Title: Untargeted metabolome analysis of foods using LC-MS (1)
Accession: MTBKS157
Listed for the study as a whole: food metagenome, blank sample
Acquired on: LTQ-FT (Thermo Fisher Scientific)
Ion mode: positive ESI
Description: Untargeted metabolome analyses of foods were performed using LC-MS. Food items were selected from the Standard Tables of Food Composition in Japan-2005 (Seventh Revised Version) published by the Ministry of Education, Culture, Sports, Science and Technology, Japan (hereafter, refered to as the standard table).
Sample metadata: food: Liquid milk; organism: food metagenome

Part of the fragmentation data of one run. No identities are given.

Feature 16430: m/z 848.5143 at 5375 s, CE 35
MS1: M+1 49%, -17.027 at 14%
371.214 -> 74 / 373.243 -> 352 / 445.280 -> 65 / 485.051 -> 53 / 532.349 -> 89 / 727.249 -> 154 / 728.499 -> 57 / 788.363 -> 64 / 831.338 -> 999 / 832.270 -> 640

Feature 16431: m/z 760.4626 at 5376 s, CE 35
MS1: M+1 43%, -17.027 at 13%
354.375 -> 36 / 371.254 -> 25 / 460.886 -> 30 / 552.103 -> 33 / 594.410 -> 43 / 639.406 -> 30 / 640.740 -> 65 / 700.103 -> 39 / 743.670 -> 152 / 744.443 -> 999

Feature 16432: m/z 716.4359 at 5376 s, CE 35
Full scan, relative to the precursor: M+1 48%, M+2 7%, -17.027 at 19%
225.195 -> 30 / 265.018 -> 25 / 418.203 -> 28 / 565.074 -> 44 / 594.518 -> 31 / 595.402 -> 41 / 596.507 -> 54 / 656.332 -> 33 / 699.300 -> 601 / 700.330 -> 999

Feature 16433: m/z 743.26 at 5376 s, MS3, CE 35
225.258 -> 98 / 237.256 -> 225 / 265.039 -> 138 / 419.189 -> 424 / 445.525 -> 139 / 473.778 -> 385 / 639.038 -> 999 / 699.439 -> 631 / 704.484 -> 218

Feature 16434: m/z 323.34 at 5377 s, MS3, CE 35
109.019 -> 357 / 169.056 -> 897 / 183.006 -> 549 / 197.013 -> 759 / 211.228 -> 301 / 247.170 -> 613 / 265.329 -> 272 / 279.183 -> 221 / 287.082 -> 519 / 305.369 -> 999

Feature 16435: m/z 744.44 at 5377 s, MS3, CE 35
232.797 -> 445 / 328.266 -> 605 / 331.340 -> 166 / 374.189 -> 719 / 375.949 -> 307 / 533.263 -> 190 / 640.453 -> 505 / 656.187 -> 899 / 700.252 -> 999 / 703.400 -> 208

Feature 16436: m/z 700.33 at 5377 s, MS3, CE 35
294.185 -> 160 / 313.022 -> 392 / 327.096 -> 316 / 355.408 -> 242 / 374.201 -> 491 / 398.166 -> 201 / 418.410 -> 204 / 463.131 -> 205 / 595.189 -> 539 / 596.243 -> 999

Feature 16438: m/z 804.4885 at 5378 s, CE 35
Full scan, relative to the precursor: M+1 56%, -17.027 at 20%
308.993 -> 27 / 373.308 -> 71 / 416.877 -> 47 / 489.170 -> 28 / 593.049 -> 45 / 680.997 -> 58 / 683.246 -> 232 / 699.361 -> 51 / 742.980 -> 50 / 787.253 -> 999

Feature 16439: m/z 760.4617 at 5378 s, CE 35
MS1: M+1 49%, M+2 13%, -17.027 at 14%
374.247 -> 49 / 462.007 -> 27 / 640.379 -> 129 / 656.347 -> 47 / 681.876 -> 21 / 700.379 -> 62 / 743.857 -> 344 / 744.470 -> 999

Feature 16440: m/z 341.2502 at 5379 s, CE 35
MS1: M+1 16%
121.059 -> 24 / 143.007 -> 21 / 187.060 -> 22 / 211.167 -> 25 / 246.980 -> 40 / 323.230 -> 999

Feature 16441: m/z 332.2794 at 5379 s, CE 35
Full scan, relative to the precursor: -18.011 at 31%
135.087 -> 148 / 168.930 -> 114 / 221.232 -> 299 / 261.288 -> 106 / 272.971 -> 232 / 283.035 -> 113 / 290.180 -> 152 / 296.939 -> 618 / 314.131 -> 999 / 314.824 -> 127

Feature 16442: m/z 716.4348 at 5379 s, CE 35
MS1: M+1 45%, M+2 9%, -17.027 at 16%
225.231 -> 65 / 226.103 -> 40 / 373.193 -> 36 / 374.100 -> 32 / 593.478 -> 27 / 594.495 -> 32 / 595.623 -> 202 / 596.507 -> 42 / 699.305 -> 656 / 700.217 -> 999

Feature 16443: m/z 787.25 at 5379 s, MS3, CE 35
225.396 -> 183 / 355.405 -> 596 / 373.189 -> 391 / 383.735 -> 194 / 441.180 -> 274 / 504.971 -> 190 / 611.408 -> 193 / 683.246 -> 999 / 699.477 -> 207 / 768.902 -> 180

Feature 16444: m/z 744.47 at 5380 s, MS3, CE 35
214.603 -> 199 / 268.362 -> 572 / 372.470 -> 737 / 374.044 -> 999 / 402.078 -> 178 / 418.405 -> 437 / 542.408 -> 369 / 639.141 -> 366

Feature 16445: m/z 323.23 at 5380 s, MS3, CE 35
132.954 -> 132 / 155.072 -> 213 / 164.970 -> 184 / 169.040 -> 519 / 183.122 -> 445 / 197.258 -> 261 / 211.128 -> 131 / 245.346 -> 373 / 247.400 -> 198 / 305.328 -> 999

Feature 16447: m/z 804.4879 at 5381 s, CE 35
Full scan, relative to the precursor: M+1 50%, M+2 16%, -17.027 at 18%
251.091 -> 20 / 313.207 -> 32 / 353.102 -> 21 / 373.222 -> 84 / 401.345 -> 23 / 416.985 -> 21 / 683.297 -> 144 / 699.061 -> 29 / 743.277 -> 22 / 787.370 -> 999

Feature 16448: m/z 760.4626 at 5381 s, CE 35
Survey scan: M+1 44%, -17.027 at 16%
314.381 -> 30 / 461.890 -> 29 / 464.070 -> 24 / 550.268 -> 24 / 639.444 -> 41 / 640.377 -> 104 / 656.203 -> 31 / 700.150 -> 23 / 743.589 -> 218 / 744.306 -> 999

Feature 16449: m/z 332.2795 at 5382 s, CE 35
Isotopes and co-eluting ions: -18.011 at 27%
137.014 -> 248 / 148.889 -> 359 / 152.952 -> 261 / 197.139 -> 524 / 227.280 -> 513 / 241.094 -> 459 / 279.286 -> 956 / 305.149 -> 446 / 314.268 -> 999 / 315.169 -> 861

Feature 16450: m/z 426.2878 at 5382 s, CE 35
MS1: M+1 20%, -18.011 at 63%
152.969 -> 176 / 251.944 -> 116 / 263.171 -> 96 / 281.174 -> 295 / 328.258 -> 116 / 336.205 -> 314 / 391.039 -> 107 / 395.212 -> 148 / 408.172 -> 999 / 409.075 -> 241

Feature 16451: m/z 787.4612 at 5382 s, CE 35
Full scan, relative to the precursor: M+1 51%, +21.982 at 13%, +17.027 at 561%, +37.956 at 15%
308.915 -> 322 / 355.107 -> 999 / 357.364 -> 490 / 359.124 -> 394 / 373.030 -> 509 / 403.118 -> 781 / 437.020 -> 689 / 659.502 -> 311 / 683.039 -> 325 / 685.161 -> 327

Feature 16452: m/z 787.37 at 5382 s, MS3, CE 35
225.033 -> 362 / 264.140 -> 196 / 265.245 -> 708 / 295.365 -> 297 / 312.733 -> 290 / 353.153 -> 993 / 373.504 -> 999 / 397.181 -> 681 / 533.362 -> 313 / 637.359 -> 363

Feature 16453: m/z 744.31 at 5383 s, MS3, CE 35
236.922 -> 341 / 248.687 -> 875 / 272.243 -> 423 / 290.425 -> 726 / 374.141 -> 681 / 416.961 -> 437 / 417.582 -> 269 / 490.446 -> 272 / 596.384 -> 567 / 640.289 -> 999

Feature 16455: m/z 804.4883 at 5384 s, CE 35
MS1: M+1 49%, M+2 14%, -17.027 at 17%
373.215 -> 57 / 417.086 -> 32 / 548.974 -> 25 / 593.057 -> 25 / 595.253 -> 30 / 683.295 -> 139 / 699.270 -> 56 / 787.276 -> 999

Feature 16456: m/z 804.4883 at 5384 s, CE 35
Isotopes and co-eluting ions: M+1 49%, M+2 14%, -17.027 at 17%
374.373 -> 107 / 418.159 -> 130 / 484.581 -> 60 / 506.372 -> 109 / 577.497 -> 86 / 593.928 -> 92 / 683.224 -> 138 / 684.202 -> 70 / 787.528 -> 331 / 788.409 -> 999

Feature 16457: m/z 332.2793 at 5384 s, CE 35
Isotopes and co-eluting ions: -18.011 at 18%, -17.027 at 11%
167.100 -> 285 / 177.201 -> 296 / 185.220 -> 423 / 226.229 -> 152 / 237.261 -> 175 / 244.139 -> 154 / 279.297 -> 999 / 301.064 -> 696 / 314.259 -> 385 / 314.932 -> 447

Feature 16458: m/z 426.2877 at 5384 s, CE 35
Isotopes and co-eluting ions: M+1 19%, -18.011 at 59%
146.092 -> 999 / 161.176 -> 529 / 165.124 -> 494 / 169.067 -> 432 / 228.942 -> 165 / 240.853 -> 452 / 338.296 -> 609 / 339.267 -> 347 / 409.169 -> 376 / 409.795 -> 418

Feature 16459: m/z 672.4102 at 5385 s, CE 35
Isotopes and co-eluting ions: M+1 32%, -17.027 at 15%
373.329 -> 28 / 417.304 -> 33 / 551.302 -> 200 / 636.654 -> 33 / 654.311 -> 58 / 655.305 -> 999

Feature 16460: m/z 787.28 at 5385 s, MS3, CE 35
225.345 -> 534 / 251.148 -> 351 / 265.505 -> 734 / 373.264 -> 460 / 375.409 -> 494 / 485.191 -> 412 / 488.922 -> 294 / 522.938 -> 711 / 593.319 -> 811 / 683.310 -> 999

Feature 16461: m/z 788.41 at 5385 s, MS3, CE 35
297.192 -> 441 / 330.118 -> 258 / 361.570 -> 288 / 374.026 -> 156 / 402.459 -> 480 / 682.524 -> 999 / 700.479 -> 302 / 701.546 -> 199

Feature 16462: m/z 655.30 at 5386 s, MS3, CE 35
221.161 -> 95 / 225.356 -> 95 / 265.188 -> 126 / 269.197 -> 140 / 311.473 -> 76 / 373.357 -> 182 / 463.257 -> 272 / 489.274 -> 80 / 551.227 -> 999 / 611.242 -> 81
